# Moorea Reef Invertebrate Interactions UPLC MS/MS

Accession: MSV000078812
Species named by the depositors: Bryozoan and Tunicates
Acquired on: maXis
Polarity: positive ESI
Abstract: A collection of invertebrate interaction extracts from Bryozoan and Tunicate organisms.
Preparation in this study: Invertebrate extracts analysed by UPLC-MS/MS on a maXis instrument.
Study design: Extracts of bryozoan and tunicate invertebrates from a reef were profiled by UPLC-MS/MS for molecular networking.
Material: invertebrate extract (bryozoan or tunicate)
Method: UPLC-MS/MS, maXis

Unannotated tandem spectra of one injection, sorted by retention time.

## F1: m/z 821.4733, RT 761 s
133.101 [0.12]
158.965 [0.35]
174.004 [0.08]
184.074 [0.16]
208.147 [0.10]
209.106 [0.16]
222.190 [0.11]
226.949 [1.00]
227.954 [0.13]
362.926 [0.10]
406.060 [0.11]
446.207 [0.10]
447.898 [0.08]
491.496 [0.09]
522.529 [0.13]
547.090 [0.10]
551.271 [0.09]
558.867 [0.10]
570.869 [0.09]
591.501 [0.10]
609.598 [0.08]
617.609 [0.15]
618.974 [0.08]
621.456 [0.08]
643.546 [0.11]
686.537 [0.15]
699.117 [0.12]
704.687 [0.08]
754.476 [0.12]
756.674 [0.09]
760.541 [0.11]
762.524 [0.10]
804.523 [0.08]
818.627 [0.12]
818.647 [0.11]
819.607 [0.09]

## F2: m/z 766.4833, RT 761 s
137.884 [0.13]
158.960 [0.26]
173.202 [0.16]
184.071 [0.41]
198.796 [0.12]
206.131 [0.12]
226.875 [0.18]
226.953 [1.00]
270.968 [0.13]
281.102 [0.14]
294.234 [0.13]
333.203 [0.14]
361.722 [0.13]
362.926 [0.72]
379.201 [0.12]
425.891 [0.12]
430.911 [0.84]
430.959 [0.12]
437.170 [0.11]
465.778 [0.14]
498.908 [0.15]
560.358 [0.16]
561.852 [0.11]
604.262 [0.12]
618.524 [0.16]
619.508 [0.11]
623.495 [0.15]
634.885 [0.11]
636.580 [0.10]
639.514 [0.14]
695.577 [0.11]
703.552 [0.10]
763.588 [0.12]
764.732 [0.10]
766.481 [0.22]

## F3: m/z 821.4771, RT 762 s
72.896 [0.25]
107.088 [0.21]
123.039 [0.23]
154.200 [0.28]
158.962 [0.95]
158.984 [0.28]
184.073 [0.21]
216.914 [0.21]
225.111 [0.32]
226.952 [1.00]
227.954 [0.20]
231.152 [0.20]
273.222 [0.18]
299.856 [0.25]
309.224 [0.23]
323.354 [0.21]
336.931 [0.21]
348.255 [0.20]
465.217 [0.21]
502.888 [0.18]
531.336 [0.19]
550.552 [0.24]
617.505 [0.25]
635.531 [0.25]
683.613 [0.17]
686.703 [0.22]
702.908 [0.21]
719.895 [0.22]
725.659 [0.29]
754.492 [0.20]
761.490 [0.23]
766.322 [0.19]
806.534 [0.20]
818.582 [0.43]
819.447 [0.24]
819.603 [0.34]

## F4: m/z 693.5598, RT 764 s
115.082 [0.27]
117.092 [0.26]
157.101 [0.29]
158.976 [0.20]
159.074 [0.22]
198.953 [0.20]
226.950 [0.45]
247.200 [0.17]
270.978 [0.17]
280.273 [0.28]
283.328 [0.26]
284.289 [0.18]
338.272 [0.17]
352.904 [0.22]
362.923 [0.21]
379.329 [0.44]
397.338 [0.30]
398.341 [0.22]
399.362 [0.33]
413.363 [0.22]
415.342 [0.24]
420.878 [0.25]
438.740 [0.26]
454.485 [0.25]
539.589 [0.19]
546.974 [0.22]
610.841 [0.22]
623.416 [0.17]
625.502 [0.22]
628.581 [0.19]
669.663 [0.17]
690.467 [0.23]
690.538 [0.20]
691.152 [0.19]
691.481 [0.20]
693.560 [1.00]

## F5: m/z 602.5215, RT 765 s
158.961 [0.49]
207.957 [0.32]
226.949 [1.00]
235.097 [0.35]
249.077 [0.37]
270.019 [0.41]
276.286 [0.44]
294.938 [0.27]
304.302 [0.24]
307.227 [0.38]
312.327 [0.42]
313.291 [0.32]
329.275 [0.36]
334.959 [0.36]
348.173 [0.40]
362.921 [0.24]
390.092 [0.43]
412.227 [0.22]
430.913 [0.33]
459.417 [0.38]
465.306 [0.39]
499.439 [0.29]
531.364 [0.40]
542.860 [0.34]
545.463 [0.37]
570.888 [0.40]
587.415 [0.25]
599.363 [0.31]
599.412 [0.40]
599.461 [0.31]
599.533 [0.33]
599.577 [0.34]
600.576 [0.25]
600.854 [0.17]
602.515 [0.49]

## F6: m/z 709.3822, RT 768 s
97.099 [0.24]
123.115 [0.28]
125.138 [0.25]
126.132 [0.28]
158.964 [0.24]
172.789 [0.38]
175.108 [0.26]
184.076 [0.24]
226.949 [1.00]
261.959 [0.28]
293.141 [0.28]
296.244 [0.30]
335.189 [0.29]
362.919 [0.54]
363.288 [0.26]
367.088 [0.29]
388.241 [0.32]
439.144 [0.26]
447.903 [0.23]
453.379 [0.24]
463.271 [0.34]
498.898 [0.23]
557.425 [0.29]
641.557 [0.26]
643.534 [0.68]
643.687 [0.22]
644.521 [0.56]
644.558 [0.45]
644.657 [0.24]
645.528 [0.22]
645.965 [0.24]
705.385 [0.22]
706.492 [0.24]
707.463 [0.36]
707.550 [0.29]
709.381 [0.58]

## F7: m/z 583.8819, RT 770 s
62.996 [0.16]
123.046 [0.37]
175.034 [0.66]
195.095 [0.54]
223.175 [0.39]
226.945 [0.91]
242.925 [1.00]
243.953 [0.29]
246.928 [0.50]
261.110 [0.34]
277.132 [0.43]
310.909 [0.35]
311.931 [0.48]
315.075 [0.18]
329.251 [0.39]
352.888 [0.49]
354.890 [0.27]
362.924 [0.56]
375.338 [0.38]
379.919 [0.43]
389.225 [0.60]
417.129 [0.27]
444.366 [0.45]
448.867 [0.57]
503.868 [0.28]
517.495 [0.34]
518.410 [0.43]
518.999 [0.38]
564.581 [0.32]
565.588 [0.34]
581.354 [0.51]
582.274 [0.50]
583.886 [0.54]

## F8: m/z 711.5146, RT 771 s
133.096 [0.26]
166.086 [0.16]
171.091 [0.19]
218.920 [0.17]
226.950 [0.23]
235.127 [0.20]
242.922 [0.17]
265.243 [0.20]
284.900 [0.19]
294.935 [0.18]
307.942 [0.21]
329.247 [0.17]
338.982 [0.16]
362.931 [0.22]
379.035 [0.21]
395.326 [0.23]
420.874 [0.20]
439.156 [0.18]
465.224 [0.17]
498.941 [0.18]
502.881 [0.16]
519.850 [0.17]
568.149 [0.18]
583.892 [0.19]
607.405 [0.26]
630.548 [0.17]
640.545 [0.52]
642.574 [0.16]
643.526 [1.00]
643.581 [0.23]
644.526 [0.81]
647.535 [0.20]
681.019 [0.18]
696.438 [0.17]
709.325 [0.19]
709.378 [0.21]

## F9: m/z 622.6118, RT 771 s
69.084 [0.24]
137.068 [0.20]
157.031 [0.19]
158.964 [0.33]
163.151 [0.23]
198.224 [0.14]
216.924 [0.46]
217.087 [0.16]
220.158 [0.23]
226.954 [0.32]
226.989 [0.15]
295.157 [0.13]
300.283 [0.21]
311.289 [0.36]
312.288 [0.17]
338.236 [0.15]
338.343 [0.32]
339.346 [0.32]
340.342 [0.21]
351.219 [0.16]
362.923 [0.14]
366.897 [0.27]
406.962 [0.17]
434.853 [0.20]
503.416 [0.21]
519.823 [0.24]
532.387 [0.17]
553.267 [0.16]
578.086 [0.18]
588.573 [0.19]
590.389 [0.16]
619.401 [0.19]
619.517 [0.14]
619.618 [0.14]
620.400 [0.13]
622.608 [1.00]

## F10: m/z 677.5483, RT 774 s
135.003 [0.19]
139.050 [0.19]
158.964 [0.44]
200.117 [0.25]
200.956 [0.30]
211.099 [0.22]
218.147 [0.25]
226.947 [0.26]
240.230 [0.25]
242.922 [0.19]
259.053 [0.19]
265.972 [0.27]
270.976 [0.42]
277.258 [0.23]
286.312 [0.22]
295.146 [0.21]
307.146 [0.22]
311.934 [0.19]
336.930 [0.19]
339.148 [0.23]
342.173 [0.23]
362.934 [0.22]
427.111 [0.20]
427.420 [0.19]
454.176 [0.22]
465.212 [0.21]
498.897 [0.18]
523.408 [0.19]
541.291 [0.22]
581.895 [0.23]
601.528 [0.23]
606.837 [0.19]
607.393 [0.27]
624.838 [0.27]
675.467 [0.30]
677.553 [1.00]

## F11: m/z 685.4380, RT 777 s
76.931 [0.21]
143.999 [0.16]
158.967 [0.21]
203.079 [0.16]
206.092 [0.18]
226.950 [0.42]
241.975 [0.21]
246.991 [0.21]
259.912 [0.21]
294.931 [0.14]
298.914 [0.17]
323.698 [0.26]
326.021 [0.16]
366.909 [0.28]
411.332 [0.16]
415.246 [0.16]
457.327 [0.19]
481.198 [0.26]
488.855 [0.18]
494.832 [0.17]
496.276 [0.23]
502.891 [0.18]
546.456 [0.16]
552.262 [0.16]
587.334 [0.19]
617.457 [0.17]
618.560 [0.16]
630.604 [0.21]
630.748 [0.16]
652.035 [0.26]
681.529 [0.15]
682.544 [0.16]
683.436 [0.23]
683.472 [0.22]
683.595 [0.27]
685.443 [1.00]

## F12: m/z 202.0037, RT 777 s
121.967 [1.00]
131.085 [0.41]
144.078 [0.28]
147.089 [0.53]
174.122 [0.16]
177.135 [0.52]
190.986 [0.51]
200.142 [0.34]

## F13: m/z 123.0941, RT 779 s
92.051 [0.29]
93.060 [0.20]
105.066 [0.21]
106.063 [1.00]
107.072 [0.98]
108.079 [0.23]
120.082 [0.22]
121.089 [0.20]

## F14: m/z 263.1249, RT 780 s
91.912 [0.88]
102.882 [0.98]
125.037 [0.86]
151.856 [1.00]
179.869 [0.57]
180.981 [0.98]
219.149 [0.93]
239.844 [0.55]
247.128 [0.74]

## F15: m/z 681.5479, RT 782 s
135.010 [0.43]
165.159 [0.54]
219.138 [0.40]
226.949 [0.89]
228.953 [0.33]
239.087 [0.33]
247.166 [0.40]
270.978 [0.66]
276.930 [0.35]
276.973 [0.40]
297.275 [0.37]
321.248 [0.44]
336.176 [0.36]
354.901 [0.31]
368.319 [0.36]
397.266 [0.38]
408.307 [0.39]
427.341 [0.43]
431.913 [0.38]
439.198 [0.31]
479.232 [0.30]
482.529 [0.37]
499.826 [0.40]
538.526 [0.42]
569.477 [0.29]
613.415 [0.38]
617.500 [0.39]
618.514 [0.38]
646.656 [0.49]
668.320 [0.29]
670.636 [0.37]
678.563 [0.41]
679.407 [0.32]
679.454 [0.34]
679.567 [0.38]
681.539 [1.00]

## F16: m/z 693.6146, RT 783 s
115.086 [0.32]
158.964 [0.22]
164.008 [0.37]
216.921 [0.25]
226.950 [1.00]
243.940 [0.21]
251.128 [0.17]
284.907 [0.23]
294.938 [0.21]
300.301 [0.20]
311.298 [0.17]
313.277 [0.19]
320.265 [0.20]
327.297 [0.18]
338.263 [0.21]
350.977 [0.22]
352.901 [0.18]
354.893 [0.22]
362.926 [0.35]
373.679 [0.21]
379.332 [0.40]
381.323 [0.21]
397.342 [0.22]
398.342 [0.36]
398.385 [0.21]
403.323 [0.18]
421.911 [0.20]
434.887 [0.29]
494.549 [0.17]
539.589 [0.17]
542.921 [0.21]
624.842 [0.17]
627.530 [0.19]
653.457 [0.18]
665.363 [0.18]
693.617 [0.40]

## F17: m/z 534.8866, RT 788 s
63.883 [0.08]
90.975 [0.07]
157.101 [0.08]
158.963 [0.42]
159.971 [0.07]
176.157 [0.07]
226.951 [1.00]
228.959 [0.07]
240.245 [0.10]
254.290 [0.10]
264.951 [0.07]
294.936 [0.13]
296.295 [0.07]
297.285 [0.06]
298.913 [0.06]
321.248 [0.09]
330.833 [0.07]
362.928 [0.27]
366.902 [0.18]
413.326 [0.08]
430.919 [0.10]
432.911 [0.07]
434.893 [0.06]
444.365 [0.07]
464.191 [0.07]
466.280 [0.07]
467.260 [0.06]
478.810 [0.06]
498.903 [0.09]
502.878 [0.11]
531.364 [0.06]
532.346 [0.06]
532.897 [0.06]
533.165 [0.08]
533.246 [0.07]
533.374 [0.07]

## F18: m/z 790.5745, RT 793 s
96.958 [0.07]
110.075 [0.08]
120.003 [0.08]
158.961 [0.15]
184.072 [1.00]
185.075 [0.17]
226.948 [0.28]
235.102 [0.09]
242.923 [0.12]
288.919 [0.09]
289.927 [0.07]
306.906 [0.08]
312.914 [0.07]
362.972 [0.09]
370.127 [0.08]
378.897 [0.07]
380.911 [0.08]
383.874 [0.09]
418.868 [0.08]
430.910 [0.11]
437.166 [0.08]
473.852 [0.07]
478.870 [0.07]
502.885 [0.08]
593.786 [0.08]
605.440 [0.09]
678.969 [0.08]
701.427 [0.08]
704.459 [0.09]
729.475 [0.14]
731.494 [0.23]
731.572 [0.08]
732.495 [0.16]
743.485 [0.11]
788.562 [0.09]
790.573 [0.35]

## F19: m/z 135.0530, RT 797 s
108.080 [0.47]
116.929 [0.34]
120.080 [0.51]
121.090 [1.00]

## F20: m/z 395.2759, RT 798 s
74.879 [0.38]
91.058 [0.39]
117.084 [0.42]
157.041 [0.44]
179.978 [0.38]
252.153 [0.37]
261.164 [0.44]
270.156 [0.37]
273.945 [0.41]
274.881 [0.36]
275.983 [0.58]
276.013 [0.59]
291.307 [0.52]
303.185 [0.62]
317.180 [0.36]
328.831 [0.44]
335.406 [0.44]
337.868 [0.44]
339.902 [0.43]
341.204 [0.39]
342.286 [0.35]
347.249 [0.52]
350.787 [0.41]
366.858 [0.65]
367.204 [1.00]
368.191 [0.64]
368.239 [0.35]
369.205 [0.53]
369.239 [0.39]
376.259 [0.37]
386.279 [0.74]
387.268 [0.52]
395.272 [0.68]

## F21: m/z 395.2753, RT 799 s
128.053 [0.31]
162.958 [0.33]
170.033 [0.32]
195.940 [0.33]
201.012 [0.32]
220.031 [0.32]
232.930 [0.34]
250.935 [0.46]
251.963 [0.31]
252.150 [0.50]
270.155 [0.42]
276.169 [0.50]
277.178 [0.40]
278.959 [0.31]
281.182 [0.32]
290.158 [0.34]
301.356 [0.38]
313.146 [0.44]
327.221 [0.61]
328.878 [0.32]
330.847 [0.32]
335.024 [0.33]
336.873 [0.46]
339.217 [0.31]
341.172 [0.35]
367.194 [1.00]
368.052 [0.40]
368.193 [0.88]
369.243 [0.37]
373.125 [0.35]
375.854 [0.32]
376.259 [0.36]
382.325 [0.40]
386.265 [0.61]
386.795 [0.31]
393.205 [0.33]

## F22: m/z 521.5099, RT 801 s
142.934 [0.28]
177.140 [0.29]
210.151 [0.28]
214.910 [0.28]
296.144 [0.28]
339.107 [0.44]
391.814 [0.39]
394.303 [0.30]
395.263 [0.36]
395.983 [0.47]
404.286 [0.30]
409.288 [0.30]
413.258 [0.30]
424.992 [0.31]
436.925 [0.31]
441.493 [0.36]
442.346 [0.28]
442.485 [1.00]
443.778 [0.39]
448.307 [0.38]
451.498 [0.40]
451.993 [0.33]
454.531 [0.45]
459.131 [0.30]
459.203 [0.34]
462.953 [0.40]
468.736 [0.30]
477.514 [0.32]
478.231 [0.41]
479.972 [0.29]
482.743 [0.37]
498.670 [0.34]
498.990 [0.34]
500.244 [0.42]
507.496 [0.61]
507.994 [0.32]

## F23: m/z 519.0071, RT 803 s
184.068 [0.48]
226.958 [0.44]
256.065 [0.38]
265.887 [0.49]
266.088 [0.42]
348.990 [0.42]
386.474 [0.39]
392.834 [0.52]
393.737 [0.38]
395.488 [0.42]
403.223 [0.46]
406.713 [0.51]
422.241 [0.42]
424.470 [0.60]
429.840 [0.49]
434.811 [0.37]
442.487 [1.00]
442.961 [0.47]
448.811 [0.36]
451.490 [0.51]
452.045 [0.49]
452.091 [0.37]
452.938 [0.44]
454.467 [0.56]
460.499 [0.45]
460.807 [0.42]
471.059 [0.42]
477.504 [0.36]
490.835 [0.43]
498.479 [0.42]
498.541 [0.41]
498.998 [0.50]
499.976 [0.37]
503.532 [0.38]
507.496 [0.92]
507.996 [0.45]

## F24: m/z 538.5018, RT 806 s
64.886 [0.14]
150.965 [0.17]
359.863 [0.13]
367.834 [0.14]
377.189 [0.12]
394.812 [0.14]
406.452 [0.14]
413.229 [0.17]
424.472 [0.22]
424.976 [0.18]
432.868 [0.13]
433.481 [0.15]
434.500 [0.14]
435.346 [0.18]
442.492 [0.16]
442.986 [0.14]
451.495 [0.31]
451.990 [0.15]
461.802 [0.14]
462.807 [0.14]
464.873 [0.21]
471.214 [0.15]
480.483 [0.28]
480.560 [0.14]
480.987 [0.14]
489.479 [0.16]
489.989 [0.15]
498.494 [0.92]
498.599 [0.16]
498.995 [0.19]
499.501 [0.20]
507.496 [1.00]
508.001 [0.20]
508.529 [0.17]
510.882 [0.15]
516.492 [0.15]

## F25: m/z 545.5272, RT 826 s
115.959 [0.35]
131.006 [0.82]
395.488 [0.79]
410.855 [0.35]
424.484 [0.35]
424.972 [0.35]
425.784 [0.44]
433.373 [0.37]
433.489 [0.38]
436.044 [0.45]
442.478 [0.75]
442.506 [0.39]
446.884 [0.44]
451.486 [0.36]
451.982 [0.36]
465.022 [0.33]
474.272 [0.35]
480.487 [0.85]
480.979 [0.40]
481.520 [0.59]
490.985 [0.37]
494.844 [0.34]
498.484 [0.35]
498.998 [0.48]
499.505 [0.50]
500.978 [0.48]
507.492 [1.00]
507.999 [0.47]
509.490 [0.40]
511.498 [0.39]
526.099 [0.60]
526.502 [1.00]
526.546 [0.42]
527.010 [0.33]
527.492 [0.33]
527.528 [0.42]

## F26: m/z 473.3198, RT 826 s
148.999 [0.71]
151.951 [0.64]
200.067 [0.80]
254.959 [0.53]
268.120 [0.47]
290.225 [0.54]
301.128 [0.76]
305.027 [0.41]
308.902 [0.71]
311.915 [0.98]
322.900 [0.61]
327.217 [0.63]
335.170 [0.51]
343.228 [0.78]
343.885 [1.00]
361.162 [0.56]
361.892 [0.66]
364.872 [0.37]
368.078 [0.61]
368.846 [0.81]
369.178 [0.64]
370.402 [0.47]
371.245 [0.34]
379.336 [1.00]
381.215 [0.08]
394.832 [0.78]
421.497 [0.47]
433.887 [0.70]
436.829 [0.73]
455.154 [0.49]

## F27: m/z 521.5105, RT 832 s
300.070 [0.28]
369.901 [0.36]
372.879 [0.26]
395.474 [0.26]
395.983 [0.35]
404.498 [0.35]
405.214 [0.29]
407.359 [0.28]
413.249 [0.32]
424.476 [0.40]
430.893 [0.25]
431.033 [0.38]
433.487 [0.30]
441.493 [0.35]
442.500 [0.42]
442.848 [0.28]
444.474 [0.29]
445.859 [0.29]
451.485 [1.00]
451.999 [0.36]
453.493 [0.25]
456.798 [0.26]
460.496 [0.30]
470.287 [0.30]
477.792 [0.35]
480.493 [0.45]
485.847 [0.27]
489.505 [0.29]
498.493 [0.29]
498.981 [0.35]
506.979 [0.25]
507.498 [0.60]
507.566 [0.32]
507.986 [0.37]
508.001 [0.25]
508.011 [0.41]

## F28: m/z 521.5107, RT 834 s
170.979 [0.26]
237.920 [0.34]
245.081 [0.38]
307.146 [0.29]
321.911 [0.32]
356.829 [0.34]
364.865 [0.27]
377.464 [0.40]
390.882 [0.36]
395.484 [0.36]
395.974 [0.26]
397.464 [0.29]
408.818 [0.36]
419.422 [0.33]
424.484 [0.36]
428.892 [0.31]
432.467 [0.38]
442.485 [0.34]
442.673 [0.36]
443.472 [0.30]
444.478 [0.41]
451.490 [1.00]
452.007 [0.35]
452.443 [0.34]
460.513 [0.31]
470.468 [0.40]
479.859 [0.31]
480.447 [0.42]
480.480 [0.65]
480.510 [0.43]
480.975 [0.31]
481.966 [0.40]
489.571 [0.42]
498.496 [0.90]
507.497 [0.64]
508.004 [0.41]

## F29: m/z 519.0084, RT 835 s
135.049 [0.30]
334.966 [0.32]
385.474 [0.29]
386.475 [0.43]
389.879 [0.46]
395.919 [0.32]
395.985 [0.38]
398.849 [0.26]
410.222 [0.28]
411.327 [0.34]
424.478 [0.43]
424.967 [0.35]
425.759 [0.32]
430.820 [0.41]
442.490 [0.94]
442.744 [0.37]
448.841 [0.27]
451.481 [0.59]
451.762 [0.32]
451.977 [0.38]
454.789 [0.27]
457.815 [0.38]
460.235 [0.39]
460.500 [0.33]
466.855 [0.27]
469.834 [0.27]
480.476 [0.44]
489.491 [0.35]
493.805 [0.27]
497.369 [0.27]
498.494 [1.00]
499.341 [0.38]
500.875 [0.34]
502.858 [0.27]
507.494 [0.73]
507.987 [0.32]

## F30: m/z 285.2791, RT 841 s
113.980 [0.31]
128.963 [0.43]
131.000 [0.57]
176.903 [0.29]
178.927 [0.44]
178.961 [0.48]
178.999 [0.42]
181.916 [0.57]
184.971 [0.24]
185.047 [0.39]
187.945 [0.56]
197.045 [0.48]
198.930 [1.00]
206.918 [0.33]
207.113 [0.45]
214.925 [0.48]
216.912 [0.43]
216.941 [0.34]
222.909 [0.69]
223.913 [0.30]
223.940 [0.44]
229.924 [0.44]
233.908 [0.46]
234.952 [0.52]
236.949 [0.52]
239.919 [0.60]
240.928 [0.38]
244.932 [0.66]
245.893 [0.40]
251.914 [0.46]
260.913 [0.47]
263.908 [0.36]
269.867 [0.55]
278.864 [0.42]
280.947 [0.58]
282.927 [0.37]
